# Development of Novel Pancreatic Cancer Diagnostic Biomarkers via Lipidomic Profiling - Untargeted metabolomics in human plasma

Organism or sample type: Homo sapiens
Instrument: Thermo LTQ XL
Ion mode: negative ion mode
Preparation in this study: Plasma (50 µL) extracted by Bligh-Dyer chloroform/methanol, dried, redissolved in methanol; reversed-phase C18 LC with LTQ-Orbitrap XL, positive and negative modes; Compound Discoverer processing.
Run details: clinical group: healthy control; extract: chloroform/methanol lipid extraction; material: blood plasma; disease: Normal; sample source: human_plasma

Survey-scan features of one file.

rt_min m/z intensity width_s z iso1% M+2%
0.08 91.0 3.2e5 3 - - -
0.49 378.9 5.1e4 2 - - -
0.59 91.0 6.1e5 4 - - -
0.59 205.0 5.9e4 35 - - -
0.60 378.9 5.9e4 4 - - -
0.82 91.0 2.9e5 5 - - -
1.05 378.9 5.8e4 28 - - -
1.19 197.8 6.0e5 3 - - -
1.19 195.8 4.4e5 2 - - -
1.19 199.8 2.8e5 2 - - -
1.19 154.9 1.6e5 3 - - -
1.20 160.8 1.2e6 4 - - -
1.20 162.8 1.1e6 4 - - -
1.20 164.8 3.8e5 4 - - -
1.23 94.9 1.5e6 7 - - -
1.23 152.9 1.5e6 5 - - -
1.23 150.9 1.4e6 5 - - -
1.23 268.8 1.1e6 4 - - -
1.23 210.8 8.9e5 5 - - -
1.23 266.8 7.2e5 4 - - -
1.23 208.8 7.1e5 5 - - -
1.23 270.8 6.8e5 5 - - -
1.23 154.9 4.9e5 4 - - -
1.23 212.8 4.4e5 4 - - -
1.23 96.9 2.8e5 3 - - -
1.23 215.0 3.9e6 12 - - -
1.23 92.9 1.4e6 8 - - -
1.23 217.0 1.2e6 12 - - -
1.23 91.0 4.8e5 10 - - -
1.26 160.9 4.7e5 11 - - -
1.26 220.9 3.3e5 8 - - -
1.26 278.8 2.7e5 4 - - -
1.29 218.9 3.3e5 9 - - -
1.30 103.0 1.9e6 13 - - -
1.30 105.0 6.6e5 12 - - -
1.33 225.1 1.5e6 12 - - -
1.33 170.9 5.0e5 11 - - -
1.33 228.9 4.3e5 10 - - -
1.34 179.1 1.8e6 13 - - -
1.34 230.9 2.8e5 8 - - -
1.40 113.0 2.4e6 10 - - -
1.40 238.9 4.6e5 10 - - -
1.40 89.0 3.8e5 12 - - -
1.41 181.0 4.8e5 9 - - -
1.41 157.0 3.6e5 8 - - -
1.41 249.0 3.5e5 6 - - -
1.45 269.1 5.1e5 14 - - -
1.46 147.0 3.0e5 8 - - -
1.48 187.0 1.8e5 2 - - -
1.49 152.9 4.6e5 17 - - -
1.49 150.9 4.2e5 19 - - -
1.49 167.0 4.2e5 7 - - -
1.49 210.8 2.9e5 13 - - -
1.49 270.8 1.9e5 3 - - -
1.49 266.8 1.8e5 3 - - -
1.52 197.8 7.3e5 43 - - -
1.53 160.8 1.4e6 43 - - -
1.53 162.8 1.3e6 43 - - -
1.53 164.8 4.1e5 43 - - -
1.55 367.2 2.4e5 3 - - -
1.56 195.8 6.1e5 40 - - -
1.57 129.1 4.6e5 6 - - -
1.66 199.8 3.4e5 43 - - -
1.93 410.2 3.5e6 19 - - -
1.93 413.2 2.2e5 16 - - -
1.96 411.2 7.7e5 16 - - -
1.97 420.2 3.2e6 12 1 23 -
1.97 412.2 1.0e6 19 - - -
1.97 374.2 4.3e5 11 - - -
2.05 239.1 3.5e5 9 - - -
2.20 344.0 2.2e5 91 - - -
2.20 233.9 1.6e5 32 - - -
2.20 154.9 9.6e4 5 - - -
2.25 105.0 1.1e5 5 - - -
2.30 293.2 1.2e6 9 1 19 -
2.30 91.0 5.6e5 2 - - -
2.30 329.2 4.5e5 8 - - -
2.30 191.1 3.7e5 8 - - -
2.30 271.8 1.9e5 26 - - -
2.30 269.8 1.9e5 27 - - -
2.30 213.0 1.7e5 118 - - -
2.30 351.1 1.5e5 5 - - -
2.43 235.9 8.0e4 7 - - -
2.48 257.8 2.1e5 37 - - -
2.48 219.8 2.0e5 36 - - -
2.48 255.8 1.8e5 36 - - -
2.48 105.0 1.4e5 61 - - -
2.48 164.9 1.3e5 55 - - -
2.49 221.8 1.2e5 21 - - -
2.64 154.9 5.9e4 4 - - -
2.66 228.9 6.3e4 32 - - -
2.74 267.1 1.0e5 7 - - -
2.80 448.3 3.1e5 7 1 29 -
2.80 169.0 9.9e4 50 - - -
2.86 155.0 4.3e4 9 - - -
2.90 265.1 1.5e5 9 - - -
2.98 91.0 3.6e5 2 - - -
2.98 233.2 3.1e5 7 - - -
2.98 175.0 2.2e5 62 - - -
2.98 238.9 1.2e5 44 - - -
2.98 170.9 1.2e5 51 - - -
2.98 242.9 7.6e4 34 - - -
2.98 297.2 7.2e4 10 - - -
2.98 232.9 7.0e4 22 - - -
2.98 160.9 6.4e4 13 - - -
2.98 159.0 5.6e4 23 - - -
3.09 215.2 4.8e4 5 - - -
3.11 155.0 4.2e4 8 - - -
3.13 309.2 4.9e4 4 - - -
3.14 173.1 5.0e4 21 - - -
3.18 321.2 9.0e4 7 - - -
3.21 311.2 2.2e5 13 - - -
3.21 239.1 1.5e5 7 - - -
3.36 391.3 5.7e6 7 1 25 3
3.36 427.3 1.3e6 6 1 25 -
3.36 429.3 4.0e5 6 1 26 -
3.36 459.3 3.4e5 7 1 28 -
3.36 449.3 2.1e5 8 - - -
3.36 454.3 1.2e5 5 - - -
3.36 451.3 6.6e4 3 - - -
3.42 437.3 7.9e4 4 - - -
3.44 325.2 3.1e5 10 - - -
3.44 181.0 2.1e5 70 - - -
3.44 169.0 6.7e4 73 - - -
3.45 293.2 1.9e5 7 - - -
3.48 241.2 6.9e4 5 - - -
3.51 250.1 1.2e6 5 1 15 -
3.51 159.0 4.4e4 3 - - -
3.52 164.9 4.8e4 8 - - -
3.53 238.9 9.1e4 21 - - -
3.53 170.9 8.5e4 20 - - -
3.59 113.0 9.7e5 86 - - -
3.59 249.0 1.3e5 31 - - -
3.59 105.0 7.9e4 22 - - -
3.60 313.1 2.4e5 5 - - -
3.60 315.1 8.7e4 4 - - -
3.60 316.9 5.0e4 17 - - -
3.61 323.2 5.0e5 5 - - -
3.61 277.2 1.3e5 5 - - -
3.63 337.2 5.6e4 4 - - -
3.64 339.2 2.5e5 11 1 18 -
3.68 297.2 6.5e4 7 - - -
3.72 321.2 4.1e4 4 - - -
3.75 243.2 8.8e4 8 - - -
3.77 257.2 7.2e4 25 - - -
3.78 449.3 9.0e4 6 - - -
3.79 512.3 3.7e5 6 1 24 -
3.79 586.3 2.4e5 6 1 30 -
3.79 502.3 4.7e4 3 - - -
3.79 187.1 3.7e4 6 - - -
3.82 498.3 9.1e4 4 - - -
3.83 562.3 6.8e4 4 - - -
3.89 473.3 9.9e5 5 1 31 -
3.91 528.3 6.3e4 4 - - -
3.92 538.3 4.9e5 6 1 29 -
3.92 378.2 1.4e5 6 - - -
3.95 271.2 7.1e4 41 - - -
3.95 269.2 5.5e4 5 - - -
3.98 173.1 7.4e4 50 - - -
4.01 249.1 1.3e5 5 - - -
4.01 285.2 7.3e4 32 - - -
4.02 612.3 2.6e5 5 1 35 -
4.05 524.3 4.2e5 5 1 30 17
4.05 588.3 3.8e5 5 1 30 -
4.06 500.3 2.9e5 5 1 25 -
4.09 564.3 1.8e6 5 1 29 5
4.09 295.2 5.4e4 3 - - -
4.10 554.3 1.0e5 6 - - -
4.11 476.3 4.6e5 4 1 25 -
4.11 632.3 5.4e4 4 - - -
4.14 346.2 1.1e5 4 - - -
4.17 379.2 3.6e5 5 1 15 -
4.17 333.2 8.5e4 4 - - -
4.17 608.3 7.0e4 8 - - -
4.20 181.0 7.0e4 7 - - -
4.20 257.2 4.8e4 3 - - -
4.20 344.0 4.1e4 7 - - -
4.23 590.3 1.3e5 4 - - -
4.24 566.3 1.4e5 4 1 30 -
4.28 542.3 1.7e5 7 - - -
4.31 540.3 3.4e6 7 1 27 -
4.31 452.3 2.5e5 5 1 22 -
4.31 480.3 4.5e4 5 - - -
4.32 530.3 1.3e5 14 - - -
4.32 532.3 3.5e4 6 - - -
4.35 339.2 2.2e5 4 1 24 -
4.38 297.2 1.5e5 5 - - -
4.39 566.3 1.5e6 5 1 29 5
4.39 478.3 1.9e5 5 1 25 -
4.39 634.3 6.2e4 5 - - -
4.40 556.3 8.7e4 5 - - -
4.40 313.3 6.1e4 11 - - -
4.41 301.2 2.7e5 4 - - -
4.44 271.2 8.1e5 4 1 17 -
4.46 277.2 6.1e4 2 - - -
4.48 436.3 1.3e5 4 - - -
4.48 465.3 8.0e4 8 - - -
4.49 524.3 1.7e5 5 1 24 -
4.52 495.3 7.0e4 4 - - -
4.54 554.3 1.3e5 9 - - -
